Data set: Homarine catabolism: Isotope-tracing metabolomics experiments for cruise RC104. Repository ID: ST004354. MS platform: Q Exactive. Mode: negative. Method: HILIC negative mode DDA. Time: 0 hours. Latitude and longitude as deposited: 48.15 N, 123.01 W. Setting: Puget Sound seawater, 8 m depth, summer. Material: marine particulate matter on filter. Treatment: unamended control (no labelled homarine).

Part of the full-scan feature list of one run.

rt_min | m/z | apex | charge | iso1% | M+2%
7.61 | 61.987 | 1.8e6 | - | - | -
7.61 | 157.015 | 9.2e4 | - | - | -
7.63 | 61.017 | 1.0e5 | - | - | -
7.65 | 214.080 | 1.2e5 | - | - | -
7.73 | 124.990 | 1.0e6 | 1 | 2 | 5
7.76 | 61.000 | 1.2e5 | - | - | -
7.78 | 128.034 | 6.3e5 | 1 | 5 | 8
7.80 | 61.987 | 1.8e6 | - | - | -
7.80 | 61.995 | 1.5e6 | - | - | -
7.87 | 178.071 | 1.1e5 | - | - | -
7.87 | 116.070 | 1.1e5 | 1 | 8 | -
7.89 | 61.995 | 1.5e6 | - | - | -
7.93 | 61.987 | 1.7e6 | - | - | -
7.93 | 62.996 | 1.5e6 | - | - | -
8.00 | 102.055 | 1.1e5 | - | - | -
8.02 | 90.970 | 2.5e5 | - | - | -
8.04 | 61.001 | 1.2e5 | - | - | -
8.08 | 214.081 | 1.3e5 | - | - | -
8.15 | 61.995 | 1.4e6 | - | - | -
8.22 | 61.017 | 1.2e5 | - | - | -
8.24 | 61.017 | 1.1e5 | - | - | -
8.26 | 106.040 | 1.2e6 | 1 | 5 | -
8.26 | 83.024 | 3.8e5 | - | - | -
8.26 | 109.039 | 2.9e5 | - | - | -
8.26 | 107.035 | 2.8e5 | - | - | -
8.26 | 91.029 | 1.7e5 | - | - | -
8.26 | 82.040 | 1.2e5 | - | - | -
8.26 | 145.051 | 1.2e5 | 1 | 7 | -
8.26 | 92.024 | 1.1e5 | - | - | -
8.26 | 120.055 | 8.9e4 | - | - | -
8.29 | 82.028 | 1.1e5 | - | - | -
8.35 | 61.987 | 1.7e6 | - | - | -
8.35 | 132.055 | 1.6e5 | 1 | 11 | -
8.35 | 95.979 | 1.4e5 | - | - | -
8.35 | 140.964 | 1.3e5 | - | - | -
8.40 | 136.039 | 1.4e5 | 1 | 7 | -
8.44 | 163.895 | 1.1e5 | - | - | -
8.44 | 165.893 | 9.5e4 | - | - | -
8.46 | 61.017 | 1.1e5 | - | - | -
8.50 | 214.080 | 1.4e5 | - | - | -
8.52 | 74.992 | 5.1e5 | - | - | -
8.54 | 301.683 | 2.6e5 | - | - | -
8.58 | 61.995 | 2.4e6 | - | - | -
8.58 | 62.996 | 2.2e6 | - | - | -
8.60 | 61.017 | 1.1e5 | - | - | -
8.60 | 299.685 | 9.2e4 | - | - | -
8.60 | 180.841 | 8.6e4 | - | - | -
8.62 | 78.917 | 9.1e6 | - | - | -
8.64 | 80.915 | 1.2e7 | - | - | -
8.64 | 140.918 | 2.7e6 | 1 | 1 | 100
8.64 | 61.000 | 1.7e5 | - | - | -
8.64 | 160.842 | 8.7e4 | - | - | -
8.71 | 61.115 | 1.5e5 | - | - | -
8.73 | 303.681 | 3.3e5 | - | - | -
8.73 | 96.976 | 9.8e4 | - | - | -
8.75 | 61.001 | 1.8e5 | - | - | -
8.79 | 296.685 | 1.4e5 | - | - | -
8.79 | 61.017 | 1.2e5 | - | - | -
8.81 | 61.987 | 1.6e6 | - | - | -
8.81 | 214.080 | 1.5e5 | 1 | 16 | -
8.83 | 61.001 | 1.8e5 | - | - | -
8.83 | 305.679 | 1.8e5 | - | - | -
8.87 | 74.992 | 6.3e5 | - | - | -
8.87 | 150.041 | 2.1e5 | 1 | 8 | -
8.91 | 224.762 | 2.0e5 | - | - | -
8.91 | 61.115 | 1.2e5 | - | - | -
8.93 | 180.826 | 2.7e5 | - | - | -
8.93 | 222.764 | 2.3e5 | - | - | -
8.95 | 294.688 | 1.5e5 | - | - | -
9.01 | 76.990 | 1.2e5 | - | - | -
9.01 | 220.766 | 1.1e5 | - | - | -
9.01 | 302.682 | 9.9e4 | - | - | -
9.06 | 75.993 | 1.0e5 | - | - | -
9.06 | 212.054 | 9.4e4 | - | - | -
9.10 | 90.970 | 4.9e5 | - | - | -
9.14 | 61.017 | 1.5e5 | - | - | -
9.16 | 74.992 | 7.1e5 | - | - | -
9.16 | 182.824 | 5.2e5 | - | - | -
9.16 | 212.094 | 8.8e4 | - | - | -
9.18 | 81.044 | 1.8e5 | - | - | -
9.20 | 61.987 | 1.6e6 | - | - | -
9.20 | 304.680 | 1.6e5 | - | - | -
9.20 | 214.081 | 1.3e5 | - | - | -
9.20 | 61.017 | 1.3e5 | - | - | -
9.20 | 306.678 | 1.0e5 | - | - | -
9.22 | 184.822 | 2.6e5 | - | - | -
9.26 | 132.983 | 1.3e5 | - | - | -
9.26 | 61.115 | 1.2e5 | - | - | -
9.32 | 259.731 | 8.9e4 | - | - | -
9.32 | 257.733 | 8.8e4 | - | - | -
9.37 | 106.040 | 9.1e5 | 1 | 5 | -
9.37 | 107.035 | 1.9e5 | - | - | -
9.37 | 132.055 | 1.4e5 | - | - | -
9.37 | 61.017 | 9.3e4 | - | - | -
9.39 | 65.013 | 9.2e4 | - | - | -
9.40 | 214.081 | 1.2e5 | - | - | -
9.40 | 212.055 | 9.8e4 | - | - | -
9.45 | 195.810 | 1.6e5 | - | - | -
9.45 | 61.001 | 1.5e5 | - | - | -
9.45 | 152.995 | 1.3e5 | - | - | -
9.45 | 199.804 | 9.5e4 | - | - | -
9.46 | 209.948 | 3.7e5 | 1 | 13 | -
9.46 | 178.814 | 1.1e5 | - | - | -
9.50 | 197.807 | 2.1e5 | - | - | -
9.53 | 114.055 | 1.1e5 | - | - | -
9.53 | 183.930 | 9.5e4 | 1 | 13 | 49
9.55 | 184.926 | 3.5e5 | 1 | 13 | 13
9.59 | 134.893 | 1.3e5 | - | - | -
9.61 | 182.929 | 8.6e5 | - | - | -
9.61 | 214.080 | 9.5e4 | - | - | -
9.69 | 167.836 | 1.4e5 | - | - | -
9.71 | 61.017 | 1.2e5 | - | - | -
9.73 | 172.841 | 2.3e5 | 1 | 13 | -
9.73 | 61.000 | 1.5e5 | - | - | -
9.73 | 214.081 | 9.9e4 | - | - | -
9.75 | 174.838 | 2.7e5 | 1 | 14 | 57
9.96 | 155.001 | 1.8e5 | - | - | -
9.96 | 134.865 | 1.2e5 | - | - | -
9.96 | 61.115 | 9.3e4 | - | - | -
10.16 | 61.001 | 1.3e5 | - | - | -
10.18 | 94.924 | 5.5e5 | - | - | -
10.18 | 131.889 | 5.1e5 | - | - | -
10.18 | 61.017 | 1.0e5 | - | - | -
10.18 | 87.971 | 9.4e4 | - | - | -
10.27 | 98.973 | 9.6e4 | - | - | -
10.30 | 92.927 | 8.1e5 | - | - | -
10.32 | 135.029 | 8.9e4 | - | - | -
10.34 | 160.841 | 8.8e5 | - | - | -
10.34 | 162.838 | 8.3e5 | - | - | -
10.34 | 72.942 | 5.9e5 | - | - | -
10.34 | 129.892 | 5.6e5 | - | - | -
10.34 | 164.835 | 2.4e5 | - | - | -
10.34 | 144.869 | 2.1e5 | - | - | -
10.34 | 127.050 | 1.5e5 | - | - | -
10.34 | 199.804 | 1.3e5 | - | - | -
10.34 | 96.921 | 9.9e4 | - | - | -
10.36 | 70.945 | 6.7e5 | - | - | -
10.38 | 248.051 | 1.3e5 | - | - | -
10.43 | 61.000 | 1.2e5 | - | - | -
10.47 | 114.919 | 1.2e5 | - | - | -
10.47 | 74.939 | 1.1e5 | - | - | -
10.49 | 106.040 | 1.1e6 | 1 | 5 | -
10.49 | 107.035 | 1.7e5 | - | - | -
10.49 | 132.055 | 1.5e5 | - | - | -
10.50 | 94.924 | 5.0e5 | - | - | -
10.52 | 146.866 | 2.2e5 | - | - | -
10.54 | 61.017 | 8.8e4 | - | - | -
10.54 | 113.923 | 8.7e4 | - | - | -
10.56 | 97.972 | 1.9e5 | - | - | -
10.59 | 154.017 | 1.7e5 | - | - | -
10.59 | 128.899 | 1.4e5 | - | - | -
10.59 | 61.115 | 1.2e5 | - | - | -
10.61 | 110.925 | 1.0e6 | 1 | 12 | -
10.61 | 133.886 | 1.9e5 | - | - | -
10.61 | 289.069 | 1.4e5 | 1 | 13 | 33
10.61 | 117.018 | 1.0e5 | - | - | -
10.63 | 96.968 | 1.5e7 | - | - | -
10.63 | 98.965 | 6.0e6 | - | - | -
10.67 | 112.922 | 7.6e5 | - | - | -
10.67 | 156.911 | 2.0e5 | - | - | -
10.68 | 130.888 | 5.2e6 | 1 | 11 | 41
10.68 | 128.891 | 4.6e6 | - | - | -
10.68 | 134.882 | 2.9e5 | 1 | 10 | -
10.68 | 245.043 | 2.3e5 | 1 | 10 | -
10.68 | 61.001 | 1.4e5 | - | - | -
10.68 | 61.017 | 1.4e5 | - | - | -
10.68 | 93.959 | 8.9e4 | - | - | -
10.70 | 98.973 | 1.1e5 | - | - | -
10.72 | 61.987 | 5.6e6 | - | - | -
10.72 | 61.115 | 9.1e4 | - | - | -
10.74 | 92.927 | 6.1e5 | - | - | -
10.74 | 126.902 | 2.2e5 | - | - | -
10.79 | 94.924 | 3.5e5 | - | - | -
10.81 | 155.910 | 1.7e6 | - | - | -
10.81 | 188.879 | 8.5e4 | - | - | -
10.83 | 159.904 | 2.8e5 | - | - | -
10.83 | 88.003 | 1.1e5 | - | - | -
10.83 | 226.808 | 8.9e4 | - | - | -
10.87 | 61.001 | 1.3e5 | - | - | -
10.89 | 157.907 | 1.3e6 | 1 | 10 | -
10.89 | 224.811 | 9.7e4 | - | - | -
10.93 | 92.959 | 6.3e5 | - | - | -
10.95 | 108.936 | 1.8e5 | - | - | -
10.99 | 94.956 | 1.8e5 | - | - | -
10.99 | 61.000 | 1.3e5 | - | - | -
10.99 | 162.841 | 1.1e5 | - | - | -
11.01 | 164.838 | 1.2e5 | - | - | -
11.03 | 182.929 | 5.0e5 | 1 | 12 | 43
11.03 | 61.017 | 1.0e5 | - | - | -
11.05 | 162.838 | 6.8e5 | - | - | -
11.05 | 169.833 | 1.2e5 | - | - | -
11.07 | 160.841 | 7.2e5 | - | - | -
11.07 | 132.867 | 3.7e5 | - | - | -
11.07 | 170.832 | 1.9e5 | 1 | 7 | 65
11.07 | 134.864 | 1.8e5 | - | - | -
11.07 | 164.835 | 1.8e5 | - | - | -
11.07 | 209.948 | 1.6e5 | - | - | -
11.07 | 136.862 | 8.6e4 | - | - | -
11.09 | 197.807 | 2.9e5 | - | - | -
11.09 | 115.002 | 2.8e5 | - | - | -
